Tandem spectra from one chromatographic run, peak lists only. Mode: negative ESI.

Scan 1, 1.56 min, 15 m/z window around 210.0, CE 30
strong (>30%): 177.902 180.965 207.012
medium (5-30%): 87.007 111.081 125.872 127.869 134.959 143.049 144.008 152.970 157.862 162.954 168.903 171.019 178.902 181.966 182.962 185.012 186.914 188.911 197.991 204.029
weak (<5%): 53.546 58.868 61.962 63.358 73.524 79.956 83.979 97.769 98.200 170.900

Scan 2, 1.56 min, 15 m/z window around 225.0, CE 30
strong (>30%): 182.954 184.876 196.943 202.886
medium (5-30%): 78.256 97.065 138.964 140.959 150.938 152.933 154.959 156.954 160.924 166.958 167.143 170.943 178.931 180.956 184.951 185.875 186.873 187.871 197.942 198.939 204.884 210.949 211.133 212.893 219.846 220.851 221.842 224.938
weak (<5%): 53.118 60.481 79.956 138.319

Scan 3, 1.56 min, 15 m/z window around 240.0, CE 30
strong (>30%): 87.007 116.927 150.915 168.925 194.927
medium (5-30%): 50.745 51.091 55.065 55.140 58.508 59.012 62.199 71.372 79.956 96.581 136.932 146.960 153.914 180.955 182.952 194.906 198.967 212.917 212.937 213.914 214.913 216.909 225.149 226.876 228.872 234.922

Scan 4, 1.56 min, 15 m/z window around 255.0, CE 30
strong (>30%): 210.904 219.845 221.841
medium (5-30%): 102.987 120.961 130.894 130.983 146.960 174.956 212.900 214.925 217.850 222.925 223.839 238.899 240.896 241.899 255.034 255.233
weak (<5%): 60.278 75.668 80.030 80.288 132.738 205.533

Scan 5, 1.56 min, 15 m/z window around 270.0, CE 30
strong (>30%): 136.931 138.927 146.960 174.955 180.956 248.925
medium (5-30%): 54.307 56.454 58.883 60.029 88.740 104.983 139.274 150.042 164.926 182.971 219.844 220.927 235.859

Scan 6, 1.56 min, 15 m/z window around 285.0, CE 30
strong (>30%): 120.960 130.982 146.960 174.955 214.926 216.922 226.878 283.264
medium (5-30%): 50.955 52.581 99.040 120.952 135.726 136.930 138.351 148.956 158.978 159.085 201.681 244.627 262.900

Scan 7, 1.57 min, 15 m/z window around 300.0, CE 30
strong (>30%): 146.960 174.955
medium (5-30%): 118.965 136.931 138.928 214.925
weak (<5%): 59.373 114.842 164.926 211.274 214.607 272.907 278.940

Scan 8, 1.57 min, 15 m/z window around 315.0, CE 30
strong (>30%): 146.960 174.955 202.889 219.845 224.021 236.903 288.881 290.879
medium (5-30%): 51.703 63.872 68.818 107.149 116.262 118.965 281.755

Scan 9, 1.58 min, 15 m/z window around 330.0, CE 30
strong (>30%): 57.120 88.318 141.529 146.960 265.419

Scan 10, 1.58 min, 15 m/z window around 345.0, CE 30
strong (>30%): 51.367 52.396 55.719 60.318 68.834 97.670 101.003 108.977 133.804 196.705 203.816 288.895

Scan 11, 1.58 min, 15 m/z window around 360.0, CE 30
strong (>30%): 53.919 69.083 71.177 91.748 91.755 138.585 196.943 236.905 264.903 308.891 326.901 359.876

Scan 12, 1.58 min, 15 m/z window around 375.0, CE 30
strong (>30%): 57.334 62.950 72.883 75.503 91.754 177.472 179.740

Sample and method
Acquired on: Thermo Q Exactive Orbitrap
Run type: standard
Material: small molecule standard mixes
Method: negative ion mode, C18 reversed phase
Run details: pulldowngroup: standards; chromatography: Reversed phase; Thermo Hypersil GOLD aQ C18 (100 x 2.1mm,1.9um); sample source: standards (STD)
Title: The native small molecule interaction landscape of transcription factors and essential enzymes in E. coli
